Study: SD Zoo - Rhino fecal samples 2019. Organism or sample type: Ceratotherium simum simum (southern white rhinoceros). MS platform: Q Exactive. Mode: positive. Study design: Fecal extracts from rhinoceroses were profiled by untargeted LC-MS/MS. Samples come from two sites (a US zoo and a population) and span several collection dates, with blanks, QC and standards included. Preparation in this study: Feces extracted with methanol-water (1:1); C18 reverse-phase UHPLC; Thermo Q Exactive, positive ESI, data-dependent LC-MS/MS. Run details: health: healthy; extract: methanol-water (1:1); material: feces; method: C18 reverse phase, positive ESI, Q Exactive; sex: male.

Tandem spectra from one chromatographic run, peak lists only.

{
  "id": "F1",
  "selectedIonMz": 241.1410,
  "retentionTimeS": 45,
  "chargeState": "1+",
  "productMz": [54.015, 79.911, 113.962, 138.984, 154.979, 156.994, 175.005, 198.020, 218.994, 223.061, 241.141],
  "intensity": [4, 4, 6, 6, 7, 15, 14, 14, 15, 6, 100]
}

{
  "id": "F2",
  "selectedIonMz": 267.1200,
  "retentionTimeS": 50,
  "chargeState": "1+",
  "productMz": [53.928, 63.936, 72.081, 73.928, 137.060, 176.034, 250.144, 267.120],
  "intensity": [4, 5, 12, 5, 9, 5, 14, 100]
}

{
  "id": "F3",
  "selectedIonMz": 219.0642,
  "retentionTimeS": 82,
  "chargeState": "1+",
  "productMz": [73.747, 76.345, 90.743, 90.977, 108.414, 112.456, 161.058, 203.045],
  "intensity": [37, 32, 38, 100, 37, 34, 38, 87]
}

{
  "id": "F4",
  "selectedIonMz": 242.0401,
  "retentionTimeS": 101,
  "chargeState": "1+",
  "productMz": [121.029, 181.885, 193.885, 201.013, 219.024, 224.029, 242.040],
  "intensity": [30, 7, 8, 17, 46, 9, 100]
}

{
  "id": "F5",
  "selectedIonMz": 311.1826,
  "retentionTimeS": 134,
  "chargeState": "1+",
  "productMz": [58.987, 59.974, 61.895, 103.034, 138.983, 148.935, 167.064, 201.057, 277.742, 311.182],
  "intensity": [3, 2, 3, 3, 3, 3, 3, 4, 3, 100]
}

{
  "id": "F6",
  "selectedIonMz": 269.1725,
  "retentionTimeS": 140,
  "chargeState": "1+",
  "productMz": [95.861, 127.075, 251.126, 269.172],
  "intensity": [8, 7, 9, 100]
}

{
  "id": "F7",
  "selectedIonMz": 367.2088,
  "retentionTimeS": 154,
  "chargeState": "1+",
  "productMz": [83.914, 166.050, 241.924, 309.131, 349.161, 367.209],
  "intensity": [4, 6, 5, 5, 6, 100]
}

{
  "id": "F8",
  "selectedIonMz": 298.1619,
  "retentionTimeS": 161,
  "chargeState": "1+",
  "productMz": [121.028, 123.044, 178.053, 211.075, 239.068, 253.086, 257.082, 281.080, 298.163],
  "intensity": [7, 8, 2, 5, 5, 11, 4, 9, 100]
}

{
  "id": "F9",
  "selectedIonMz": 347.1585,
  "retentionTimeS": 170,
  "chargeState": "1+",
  "productMz": [64.946, 148.074, 204.063, 223.075, 237.091, 265.085, 269.081, 311.091, 312.096, 347.157],
  "intensity": [4, 6, 32, 8, 9, 27, 5, 45, 8, 100]
}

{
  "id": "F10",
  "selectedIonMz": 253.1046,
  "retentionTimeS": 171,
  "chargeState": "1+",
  "productMz": [66.088, 98.956, 107.046, 108.900, 125.096, 140.047, 193.086, 213.065, 253.105],
  "intensity": [6, 7, 7, 7, 8, 6, 8, 8, 100]
}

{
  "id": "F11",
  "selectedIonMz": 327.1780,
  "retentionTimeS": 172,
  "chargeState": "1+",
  "productMz": [90.883, 108.077, 121.028, 123.044, 125.095, 127.095, 160.084, 207.182, 219.102, 263.069, 281.081, 309.165, 317.127, 327.177],
  "intensity": [3, 4, 13, 6, 4, 4, 3, 4, 4, 5, 12, 5, 4, 100]
}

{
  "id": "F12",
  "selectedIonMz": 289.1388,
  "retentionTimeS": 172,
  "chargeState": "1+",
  "productMz": [62.982, 95.085, 107.085, 121.028, 147.117, 159.080, 163.147, 223.986, 289.138],
  "intensity": [12, 5, 8, 6, 7, 5, 10, 5, 100]
}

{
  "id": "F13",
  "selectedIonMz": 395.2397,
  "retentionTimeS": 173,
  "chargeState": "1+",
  "productMz": [71.049, 252.886, 395.241],
  "intensity": [5, 6, 100]
}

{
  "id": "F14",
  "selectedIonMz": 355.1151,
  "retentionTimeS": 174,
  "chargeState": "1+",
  "productMz": [64.893, 180.065, 256.765, 308.353, 355.116],
  "intensity": [4, 9, 4, 4, 100]
}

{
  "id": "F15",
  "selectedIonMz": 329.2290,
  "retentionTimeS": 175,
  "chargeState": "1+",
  "productMz": [123.043, 141.021, 143.950, 145.065, 151.142, 193.104, 209.059, 219.209, 223.075, 247.074, 283.098, 297.288, 311.089, 329.230],
  "intensity": [11, 6, 6, 7, 5, 6, 8, 8, 10, 7, 8, 6, 9, 100]
}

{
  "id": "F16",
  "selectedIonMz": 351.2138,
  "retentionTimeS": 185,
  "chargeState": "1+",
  "productMz": [119.950, 333.168, 351.215],
  "intensity": [5, 8, 100]
}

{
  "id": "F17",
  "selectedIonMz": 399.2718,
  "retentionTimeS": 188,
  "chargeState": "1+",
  "productMz": [123.043, 220.138, 399.276],
  "intensity": [5, 5, 100]
}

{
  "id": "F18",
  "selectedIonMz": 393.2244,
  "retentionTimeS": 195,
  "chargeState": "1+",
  "productMz": [108.919, 240.945, 329.356, 375.214, 393.228],
  "intensity": [3, 3, 4, 9, 100]
}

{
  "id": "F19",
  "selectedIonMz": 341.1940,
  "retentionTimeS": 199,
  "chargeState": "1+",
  "productMz": [62.986, 81.034, 100.076, 181.084, 209.078, 285.917, 322.343, 323.182, 341.192],
  "intensity": [9, 10, 9, 10, 10, 10, 11, 26, 100]
}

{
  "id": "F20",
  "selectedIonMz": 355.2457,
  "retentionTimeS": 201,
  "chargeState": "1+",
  "productMz": [58.939, 90.022, 95.085, 109.065, 122.957, 146.060, 192.065, 227.109, 337.197, 355.245],
  "intensity": [4, 4, 4, 5, 4, 5, 4, 4, 5, 100]
}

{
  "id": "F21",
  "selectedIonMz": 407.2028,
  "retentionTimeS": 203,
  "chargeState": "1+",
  "productMz": [100.951, 236.783, 294.782, 358.176, 389.194, 390.194, 407.199],
  "intensity": [4, 5, 5, 6, 19, 5, 100]
}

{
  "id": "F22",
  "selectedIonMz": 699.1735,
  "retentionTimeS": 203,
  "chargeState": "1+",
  "productMz": [249.042, 317.107, 325.074, 343.085, 361.171, 369.064, 370.069, 387.075, 388.078],
  "intensity": [9, 5, 38, 41, 10, 79, 10, 100, 12]
}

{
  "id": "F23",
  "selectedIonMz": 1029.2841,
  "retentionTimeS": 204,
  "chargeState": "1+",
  "productMz": [101.867, 325.075, 343.085, 369.064, 387.075, 388.083, 428.078, 568.178, 576.850],
  "intensity": [5, 44, 40, 88, 100, 8, 6, 8, 6]
}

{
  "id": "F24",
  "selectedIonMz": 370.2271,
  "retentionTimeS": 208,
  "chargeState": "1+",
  "productMz": [56.988, 94.991, 95.085, 180.066, 212.092, 312.676, 370.229],
  "intensity": [8, 11, 12, 27, 26, 14, 100]
}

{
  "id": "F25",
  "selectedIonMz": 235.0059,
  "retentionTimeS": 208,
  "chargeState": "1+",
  "productMz": [81.070, 93.070, 107.086, 119.085, 121.101, 131.086, 133.101, 161.133, 171.117, 175.111, 175.149, 189.127, 191.016, 235.006],
  "intensity": [8, 7, 7, 7, 8, 4, 5, 10, 4, 5, 8, 5, 7, 100]
}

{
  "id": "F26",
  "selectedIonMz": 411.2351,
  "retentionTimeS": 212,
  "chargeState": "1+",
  "productMz": [90.056, 129.048, 319.282, 327.765, 393.222, 411.232],
  "intensity": [5, 6, 6, 6, 5, 100]
}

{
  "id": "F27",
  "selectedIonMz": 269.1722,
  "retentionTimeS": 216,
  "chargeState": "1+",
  "productMz": [68.913, 69.070, 81.070, 83.086, 95.085, 102.141, 105.099, 107.086, 112.046, 135.116, 147.080, 222.905, 251.201, 269.171],
  "intensity": [5, 8, 11, 8, 16, 5, 6, 7, 5, 10, 6, 6, 7, 100]
}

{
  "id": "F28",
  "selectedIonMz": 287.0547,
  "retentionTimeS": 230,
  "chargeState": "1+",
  "productMz": [86.105, 93.070, 95.085, 105.070, 119.086, 121.101, 131.086, 133.101, 154.914, 159.117, 171.116, 269.187, 287.055],
  "intensity": [4, 5, 11, 6, 5, 8, 6, 7, 4, 7, 5, 6, 100]
}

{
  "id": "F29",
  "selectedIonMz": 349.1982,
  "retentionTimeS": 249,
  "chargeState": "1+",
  "productMz": [83.031, 196.044, 228.252, 349.198],
  "intensity": [5, 8, 7, 100]
}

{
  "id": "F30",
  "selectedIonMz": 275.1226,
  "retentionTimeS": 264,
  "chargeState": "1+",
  "productMz": [95.086, 105.070, 119.085, 123.116, 133.100, 145.101, 147.116, 150.091, 150.142, 159.118, 210.949, 223.093, 265.139, 275.123],
  "intensity": [8, 11, 8, 5, 6, 8, 6, 6, 4, 5, 5, 6, 17, 100]
}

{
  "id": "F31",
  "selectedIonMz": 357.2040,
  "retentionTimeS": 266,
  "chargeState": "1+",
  "productMz": [97.852, 123.041, 137.058, 209.078, 291.281, 299.262, 343.383, 357.204],
  "intensity": [6, 15, 6, 16, 7, 6, 6, 100]
}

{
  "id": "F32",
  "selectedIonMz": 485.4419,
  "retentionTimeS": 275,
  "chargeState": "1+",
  "productMz": [53.058, 60.025, 68.967, 72.081, 114.849, 123.041, 151.028, 204.930, 362.339, 380.354, 485.442],
  "intensity": [6, 6, 6, 10, 7, 9, 7, 8, 12, 8, 100]
}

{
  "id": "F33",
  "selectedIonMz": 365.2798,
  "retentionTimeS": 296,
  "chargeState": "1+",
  "productMz": [60.074, 63.053, 102.111, 103.131, 126.052, 240.232, 262.214, 307.272],
  "intensity": [15, 15, 18, 18, 100, 51, 85, 95]
}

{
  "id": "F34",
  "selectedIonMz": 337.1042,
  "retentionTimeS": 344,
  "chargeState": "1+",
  "productMz": [64.977, 150.004, 165.823, 200.800, 337.104],
  "intensity": [5, 5, 5, 8, 100]
}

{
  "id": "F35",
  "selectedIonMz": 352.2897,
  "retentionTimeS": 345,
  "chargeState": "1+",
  "productMz": [63.934, 207.120, 352.289],
  "intensity": [10, 11, 100]
}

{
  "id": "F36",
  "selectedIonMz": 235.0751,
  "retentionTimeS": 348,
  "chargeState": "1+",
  "productMz": [84.960, 118.017, 171.033, 192.091, 201.096, 202.000, 207.082, 235.075],
  "intensity": [3, 2, 4, 3, 12, 2, 3, 100]
}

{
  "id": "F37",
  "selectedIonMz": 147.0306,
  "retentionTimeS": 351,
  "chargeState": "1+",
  "productMz": [122.019, 123.964, 124.015, 142.025],
  "intensity": [7, 11, 100, 11]
}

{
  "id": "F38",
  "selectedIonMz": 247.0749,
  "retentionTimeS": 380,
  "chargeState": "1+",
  "productMz": [64.907, 124.087, 132.119, 247.075],
  "intensity": [2, 29, 3, 100]
}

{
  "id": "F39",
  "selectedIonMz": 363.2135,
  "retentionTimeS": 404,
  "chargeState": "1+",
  "productMz": [83.979, 90.977, 107.104, 124.082, 158.964, 263.269, 363.214],
  "intensity": [4, 15, 4, 5, 8, 5, 100]
}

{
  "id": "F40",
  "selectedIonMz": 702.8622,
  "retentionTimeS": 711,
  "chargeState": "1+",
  "productMz": [90.977, 158.964, 226.951, 294.938, 362.925, 434.001],
  "intensity": [55, 64, 100, 6, 16, 4]
}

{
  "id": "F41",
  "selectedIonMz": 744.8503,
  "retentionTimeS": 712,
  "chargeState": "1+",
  "productMz": [60.981, 64.978, 90.976, 200.952, 206.943, 233.043, 336.927, 351.919],
  "intensity": [4, 48, 8, 100, 6, 6, 26, 6]
}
